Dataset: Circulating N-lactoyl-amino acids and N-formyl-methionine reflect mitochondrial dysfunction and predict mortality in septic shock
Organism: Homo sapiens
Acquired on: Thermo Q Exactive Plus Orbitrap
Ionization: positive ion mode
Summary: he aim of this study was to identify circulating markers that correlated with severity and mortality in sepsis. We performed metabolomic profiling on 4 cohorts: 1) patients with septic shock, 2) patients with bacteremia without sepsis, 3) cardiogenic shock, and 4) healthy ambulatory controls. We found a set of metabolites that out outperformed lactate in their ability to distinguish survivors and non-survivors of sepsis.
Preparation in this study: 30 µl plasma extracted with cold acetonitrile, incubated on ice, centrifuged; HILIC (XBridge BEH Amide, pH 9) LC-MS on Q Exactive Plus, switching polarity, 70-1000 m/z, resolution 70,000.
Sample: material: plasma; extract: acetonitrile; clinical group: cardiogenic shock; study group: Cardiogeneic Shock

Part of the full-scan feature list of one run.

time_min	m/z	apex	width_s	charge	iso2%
1.56	738.491	4.2e6	6	2	-
1.56	84.395	4.1e6	6	1	-
1.56	84.507	3.4e6	7	-	-
1.56	716.478	3.2e6	7	2	-
1.56	694.465	2.5e6	6	2	-
1.56	184.073	2.3e6	14	-	-
1.56	137.071	1.8e6	32	-	-
1.56	772.584	1.7e6	8	1	-
1.56	730.538	1.4e6	6	1	-
1.56	744.589	1.4e6	9	1	-
1.58	482.175	1.9e6	6	1	-
1.58	294.160	1.2e6	6	1	-
1.60	782.517	5.2e6	7	2	-
1.60	195.087	3.1e6	6	-	-
1.60	734.568	2.7e6	7	1	12
1.62	601.066	8.4e6	5	3	-
1.62	382.131	8.3e6	7	1	3
1.62	426.357	8.1e6	5	1	-
1.62	586.391	7.4e6	5	3	-
1.62	615.742	7.4e6	6	3	-
1.62	630.417	6.3e6	6	3	-
1.62	266.165	6.0e6	6	1	-
1.62	826.543	5.9e6	6	2	-
1.62	645.092	5.8e6	6	3	-
1.62	804.530	5.3e6	6	2	-
1.62	571.716	5.2e6	5	3	-
1.62	848.556	5.1e6	5	2	-
1.62	659.768	4.2e6	5	3	-
1.62	870.569	4.0e6	6	2	-
1.62	892.582	3.4e6	6	2	-
1.62	674.443	2.9e6	5	3	-
1.62	557.040	2.7e6	6	3	-
1.62	114.091	2.5e6	11	-	-
1.62	914.596	2.3e6	6	2	-
1.62	689.118	1.6e6	5	3	-
1.62	936.608	1.5e6	5	2	-
1.62	428.374	1.4e6	5	1	-
1.62	774.563	1.3e6	6	1	-
1.62	776.578	1.2e6	6	1	-
1.62	958.622	1.2e6	5	2	-
1.64	396.147	4.9e7	5	1	3
1.64	703.574	1.3e7	5	1	10
1.64	403.360	1.0e7	5	1	-
1.64	701.558	9.9e6	5	1	-
1.64	400.342	4.7e6	5	1	-
1.64	729.589	4.5e6	5	1	29
1.64	424.342	4.2e6	5	1	-
1.64	675.543	2.9e6	5	1	-
1.64	811.665	2.8e6	6	1	-
1.64	316.190	2.4e6	6	1	-
1.64	207.149	1.9e6	7	-	-
1.64	199.108	1.7e6	8	-	-
1.64	398.326	1.7e6	5	-	-
1.64	785.650	1.2e6	6	1	-
1.68	381.367	1.1e7	6	1	3
1.68	589.301	1.7e6	7	1	-
1.68	372.310	1.5e6	6	1	-
1.70	370.295	4.9e6	5	1	-
1.70	299.139	3.7e6	6	1	-
1.70	583.254	2.7e6	7	1	9
1.72	544.339	2.2e7	6	1	6
1.72	524.371	1.8e7	5	1	5
1.72	368.279	4.6e6	5	1	-
1.72	568.339	2.9e6	5	1	-
1.74	522.355	3.0e7	6	1	-
1.74	520.339	2.7e7	6	1	-
1.74	344.279	3.8e6	5	1	-
1.76	496.339	6.4e7	7	1	4
1.76	526.292	1.7e6	6	1	-
1.78	100.076	1.8e7	4	-	-
1.78	342.263	3.2e6	7	1	-
1.78	502.292	1.5e6	7	1	-
1.80	494.323	1.6e6	6	1	-
1.82	403.360	2.5e6	6	1	-
1.82	400.341	1.2e6	7	-	-
1.86	100.076	7.1e7	8	1	-
1.86	101.079	4.1e6	10	1	-
1.86	86.060	1.3e6	10	-	-
1.96	185.128	8.8e6	4	-	-
1.96	123.055	1.4e6	11	1	-
1.98	118.086	4.1e6	12	1	-
1.98	175.086	3.5e6	11	1	-
1.98	344.227	3.1e6	14	1	3
1.98	300.201	1.4e6	12	1	-
1.98	195.123	1.3e6	11	1	-
2.00	432.280	7.6e6	16	1	4
2.00	388.253	5.2e6	14	1	3
2.02	520.335	1.3e7	25	1	3
2.02	564.358	1.2e7	18	1	-
2.02	476.306	1.0e7	17	1	5
2.02	605.356	1.4e6	19	1	-
2.04	560.327	4.1e6	18	1	6
2.04	516.301	2.9e6	17	1	-
2.04	472.275	1.7e6	18	1	5
2.04	649.382	1.5e6	20	-	-
2.06	185.128	3.0e7	12	1	-
2.10	355.220	2.8e6	20	2	-
2.10	126.091	2.5e6	13	1	-
2.10	326.709	1.5e6	19	2	-
2.12	608.384	1.1e7	20	1	7
2.12	652.410	7.5e6	20	1	8
2.12	357.235	6.8e6	22	2	-
2.12	377.233	5.4e6	21	2	-
2.12	648.379	5.1e6	20	-	-
2.12	604.353	4.7e6	19	-	-
2.12	235.057	4.5e6	20	1	-
2.12	696.436	4.4e6	22	-	-
2.12	692.405	4.1e6	22	1	-
2.12	335.222	2.9e6	19	2	-
2.12	736.431	2.6e6	21	-	-
2.12	379.750	2.6e6	20	2	-
2.12	399.747	2.5e6	21	2	-
2.12	348.722	1.9e6	20	2	-
2.18	177.066	1.9e6	7	-	-
2.18	104.070	1.7e6	11	1	-
2.20	379.248	7.3e6	21	-	-
2.20	421.259	6.0e6	23	2	-
2.20	697.440	1.5e6	20	-	-
2.20	784.489	1.5e6	23	-	-
2.20	220.060	1.4e6	14	1	-
2.22	399.246	6.2e6	21	-	-
2.22	401.261	6.0e6	21	2	-
2.22	423.274	4.3e6	23	2	-
2.22	544.339	4.2e6	26	1	-
2.22	524.371	3.5e6	26	1	6
2.22	740.463	2.8e6	21	1	11
2.22	443.773	2.0e6	23	2	-
2.22	509.311	1.2e6	23	-	-
2.24	496.339	2.1e7	26	-	-
2.24	522.355	6.3e6	25	1	-
2.24	780.457	1.9e6	21	1	-
2.24	169.097	1.5e6	17	1	-
2.24	445.789	1.2e6	22	2	-
2.28	153.066	5.2e7	16	1	-
2.28	443.272	4.7e6	24	-	-
2.28	465.285	3.5e6	24	2	-
2.28	487.298	2.0e6	23	-	-
2.30	497.342	5.5e6	26	-	-
2.30	177.066	3.1e6	14	1	-
2.30	445.287	2.6e6	23	1	-
2.34	467.301	1.5e6	24	2	-
2.36	136.039	3.8e6	11	1	-
2.36	316.248	3.8e6	25	1	-
2.36	183.113	3.6e6	11	1	-
2.36	175.047	2.4e6	11	1	-
2.36	154.050	1.9e6	11	1	-
2.36	518.321	1.4e6	16	1	-
2.40	194.081	1.5e6	15	1	-
2.42	252.149	1.3e6	12	1	-
2.52	314.232	4.5e6	24	1	-
2.60	121.072	7.0e6	9	1	-
2.60	312.217	1.2e6	21	1	-
2.62	172.040	1.8e6	10	1	4
2.62	86.060	1.2e6	12	-	-
2.70	167.093	1.9e6	10	1	-
2.75	291.236	1.1e7	19	1	2
2.75	288.217	3.9e6	19	1	-
2.77	310.201	6.1e6	22	1	2
2.77	81.033	1.3e6	27	1	-
2.81	128.082	6.0e6	10	1	-
2.95	105.033	2.5e6	21	1	-
2.97	269.088	3.2e6	11	1	-
2.97	291.070	2.7e6	9	1	-
2.97	180.065	2.5e6	23	-	-
2.97	524.073	2.1e6	30	1	34
2.97	529.028	1.8e6	13	1	34
2.97	190.050	1.3e6	19	1	-
2.99	154.061	1.9e6	11	1	-
2.99	286.103	1.3e6	11	1	-
3.01	151.061	3.1e6	11	1	-
3.03	308.085	3.5e6	11	1	2
3.03	283.103	1.4e6	11	1	-
3.05	540.330	4.6e6	14	2	-
3.05	305.085	4.4e6	11	1	1
3.05	518.317	2.6e6	15	2	-
3.05	496.303	1.4e6	18	2	-
3.05	321.059	1.4e6	11	1	6
3.05	324.059	1.3e6	12	1	6
3.07	584.356	9.5e6	15	2	-
3.07	562.343	7.2e6	15	2	-
3.07	279.131	2.1e6	7	1	-
3.09	606.369	1.2e7	15	2	-
3.09	257.149	1.6e6	11	1	-
3.11	159.028	1.0e7	6	1	-
3.11	175.002	2.2e6	6	1	8
3.13	295.066	1.8e6	6	-	-
3.15	137.046	3.2e7	7	1	-
3.15	286.201	1.7e7	13	1	-
3.15	247.144	3.6e6	11	1	-
3.16	628.382	1.6e7	16	2	-
3.18	250.104	4.1e6	6	1	-
3.20	650.395	1.9e7	15	2	-
3.20	152.022	1.4e6	12	-	-
3.20	454.283	1.2e6	16	3	-
3.22	672.408	1.9e7	13	2	-
3.22	694.421	1.8e7	16	2	-
3.22	716.434	1.5e7	16	-	-
3.22	136.048	1.2e7	10	1	-
3.22	249.107	7.1e6	9	1	5
3.22	468.958	3.8e6	12	3	-
3.22	284.185	2.7e6	6	1	-
3.24	114.069	1.4e7	10	1	28
3.24	114.071	1.0e7	8	1	39
3.24	483.634	7.6e6	12	3	-
3.24	114.072	5.3e6	8	1	75
3.24	114.074	1.9e6	10	-	-
3.26	498.309	8.6e6	16	3	-
3.28	114.066	1.7e9	12	1	-
3.28	227.125	2.8e8	9	1	-
3.28	115.069	7.8e7	13	1	-
3.28	115.063	1.9e7	12	1	-
3.28	738.447	1.2e7	16	2	-
3.28	716.935	1.2e7	16	2	-
3.28	512.985	9.1e6	19	3	-
3.28	228.122	6.5e6	9	1	-
3.28	226.082	2.1e6	14	1	-
3.28	764.450	1.6e6	8	2	-
3.28	742.436	1.4e6	9	2	-
3.30	339.141	3.8e6	10	1	-
3.30	786.462	1.5e6	9	2	-
3.30	808.476	1.3e6	9	2	-
3.32	114.062	7.9e6	12	1	-
3.32	528.663	1.3e6	20	-	-
3.34	760.460	8.0e6	16	2	-
3.34	114.053	1.2e6	13	-	-
3.36	782.473	6.6e6	13	2	-
3.36	804.486	4.6e6	13	2	-
3.36	826.499	2.8e6	15	2	-
3.38	527.660	8.2e6	19	3	-
3.38	166.072	3.6e6	9	1	-
3.38	513.653	2.8e6	19	-	-
3.40	542.335	7.3e6	19	3	-
3.40	557.011	6.1e6	15	3	-
3.40	571.686	4.0e6	15	3	-
3.40	586.361	2.9e6	17	3	-
3.40	848.512	1.8e6	15	2	-
3.40	312.130	1.2e6	8	1	-
3.44	247.092	4.2e6	8	1	-
3.44	601.037	1.8e6	19	3	-
3.46	260.185	4.9e6	8	1	-
3.46	115.050	4.1e6	8	1	-
3.46	257.149	2.8e6	8	1	-
3.50	271.092	3.7e6	8	1	-
3.50	116.107	1.2e6	5	-	-
3.58	181.053	1.2e7	10	1	4
3.58	163.042	2.3e6	10	1	5
3.60	112.051	2.1e6	8	1	-
3.62	245.149	1.8e6	6	1	-
3.62	227.175	1.7e6	6	1	-
3.64	414.300	2.4e6	6	1	3
3.64	432.310	2.2e6	5	1	-
3.64	547.304	1.4e6	5	1	-
3.64	336.053	1.2e6	18	-	-
3.66	243.134	2.2e7	7	1	1
3.66	713.066	3.2e6	22	1	78
3.66	711.069	2.7e6	22	1	-
3.66	717.060	1.5e6	19	1	39
3.66	709.072	1.3e6	19	1	-
3.66	446.053	1.3e6	20	-	-
3.66	444.056	1.2e6	18	-	-
3.68	265.118	6.6e7	6	1	1
3.68	130.050	8.6e6	7	1	-
3.68	338.050	2.3e6	18	-	-
3.68	84.044	1.9e6	7	1	-
3.68	340.047	1.7e6	19	-	-
3.68	248.092	1.7e6	6	1	-
3.68	129.066	1.5e6	6	1	-
3.70	158.154	2.3e6	6	1	-
3.70	280.154	2.0e6	7	1	-
3.72	169.061	8.3e6	5	1	-
3.72	304.212	5.4e6	8	1	2
3.72	100.050	1.8e6	10	1	-
3.72	456.331	1.4e6	6	1	-
3.78	130.061	8.9e6	7	1	1
3.78	121.028	4.0e6	6	1	-
3.78	175.071	2.8e6	7	1	-
3.78	271.092	1.9e6	7	1	-
3.78	196.060	1.3e6	6	1	-
3.80	255.226	2.7e7	8	1	1
3.84	146.027	2.4e6	6	1	5
3.86	266.138	2.0e6	7	1	-
3.86	137.046	1.3e6	7	-	-
3.88	246.170	4.7e6	11	1	-
3.92	172.133	1.7e8	6	1	-
3.92	154.123	1.4e7	6	1	-
3.92	168.066	2.9e6	6	1	-
3.92	194.115	2.1e6	7	1	-
4.00	160.133	1.2e6	7	1	-
4.02	189.073	2.4e6	6	1	-
4.04	244.154	1.5e6	7	1	-
4.06	118.123	2.7e6	7	1	-
4.06	249.061	1.6e6	8	1	-
4.08	205.097	4.1e7	7	1	1
4.08	188.070	3.2e7	7	-	-
4.08	175.071	3.2e7	6	1	1
4.08	227.079	3.9e6	7	1	-
4.08	159.092	1.8e6	7	1	-
4.10	243.053	2.7e6	8	1	5
4.10	397.110	2.6e6	6	1	-
4.10	146.060	1.3e6	11	1	-
4.12	166.086	1.8e8	6	1	-
4.12	120.081	9.2e7	6	1	-
4.12	103.054	6.2e6	7	1	-
4.12	453.151	4.0e6	6	1	-
4.12	364.225	2.2e6	5	2	-
4.12	118.065	2.2e6	7	1	10
4.12	149.060	1.8e6	6	1	-
4.12	386.238	1.6e6	5	2	-
4.12	666.389	1.6e6	6	1	20
4.12	131.049	1.5e6	7	1	-
4.12	408.251	1.2e6	6	2	-
4.14	235.173	2.6e7	7	1	1
4.14	209.092	1.9e7	7	1	1
4.14	192.105	1.3e7	7	1	5
4.14	175.078	9.2e6	7	1	5
4.14	231.074	6.4e6	6	1	-
4.14	192.065	4.5e6	7	1	-
4.14	593.332	3.3e6	8	1	6
4.14	578.337	2.9e6	6	1	6
4.14	622.363	2.5e6	5	1	-
4.14	94.065	1.9e6	7	1	-
4.14	136.076	1.4e6	8	1	-
4.14	384.222	1.3e6	6	2	-
4.14	115.075	1.2e6	6	-	-
4.16	534.311	2.6e6	6	1	5
4.18	490.285	2.5e6	6	1	5
4.20	591.317	2.0e7	8	1	-
4.20	232.154	1.9e7	7	1	1
4.20	86.096	5.9e6	4	-	-
4.20	154.061	3.8e6	6	1	-
4.20	446.259	2.4e6	6	1	-
4.21	246.108	9.3e6	7	1	-
4.21	402.233	1.8e6	6	1	-
4.25	86.096	3.0e7	6	1	-
4.25	87.100	1.8e6	7	-	-
4.25	358.207	1.3e6	5	1	-
4.27	132.102	1.2e8	7	1	-
4.27	133.105	8.1e6	7	1	-
4.29	115.087	1.8e6	10	1	-
4.29	257.074	1.2e6	6	1	-
4.31	267.059	8.4e6	7	1	1
4.33	202.118	4.8e6	8	1	1
4.35	276.180	7.3e6	6	1	1
4.37	220.118	2.0e6	6	1	-
4.37	242.100	1.6e6	5	1	-
4.40	246.108	1.8e7	7	1	1
4.40	268.090	1.6e6	7	1	-
4.40	114.055	1.2e6	15	1	-
4.40	94.065	1.2e6	11	1	-
4.42	100.076	2.6e6	6	1	-
4.44	86.096	3.2e7	7	1	-
4.44	84.081	2.3e6	4	1	-
4.44	172.097	1.9e6	7	1	-
4.44	199.063	1.4e6	6	1	-
4.46	86.096	3.0e7	6	1	-
4.46	133.105	4.1e6	7	1	-
4.46	337.175	2.4e6	10	1	2
4.46	87.100	1.9e6	7	-	-
4.46	148.097	1.6e6	4	1	-
4.46	221.045	1.2e6	7	1	4
4.48	130.086	2.1e7	7	1	-
4.50	86.060	3.7e6	4	1	-
4.50	186.112	1.3e6	6	1	-
4.50	204.087	1.3e6	10	1	-
4.52	244.079	6.3e6	8	1	1
4.52	184.058	2.3e6	6	1	-
4.52	104.107	1.5e6	5	-	-
4.52	162.076	1.5e6	6	1	-
4.54	86.060	9.9e6	6	1	-
4.54	146.081	4.1e6	6	1	-
4.54	168.063	3.5e6	6	1	-
4.54	139.050	1.4e6	7	1	-
4.56	221.157	2.2e7	6	1	1
4.56	218.139	1.8e7	6	1	1
4.56	158.117	1.2e7	7	1	-
4.58	150.058	3.3e7	6	1	5
4.58	133.032	1.0e7	6	1	4
4.58	104.053	3.9e6	6	1	4
4.58	246.095	2.8e6	5	1	-
4.58	262.038	1.8e6	10	1	5
4.66	261.181	2.6e7	6	1	1
4.66	287.196	2.5e7	6	1	1
4.66	235.165	9.4e6	6	1	-
4.66	140.068	7.5e6	6	1	-
4.66	257.147	4.8e6	7	1	-
4.66	283.162	4.7e6	6	1	-
4.66	221.186	4.2e6	7	1	-
4.66	309.178	2.3e6	6	1	-
4.68	144.102	3.3e8	8	1	-
4.68	118.086	2.7e8	10	1	-
4.68	247.201	1.1e7	6	1	1
4.68	166.084	5.2e6	7	1	-
4.72	202.155	6.5e6	6	1	-
4.74	492.222	3.6e6	6	1	6
4.74	176.139	3.2e6	8	1	-
4.76	411.049	3.4e6	8	1	2
4.78	104.107	1.6e8	8	1	-
4.78	105.110	8.4e6	8	1	-
4.78	179.005	1.7e6	7	1	-
4.80	182.081	7.1e7	7	1	-
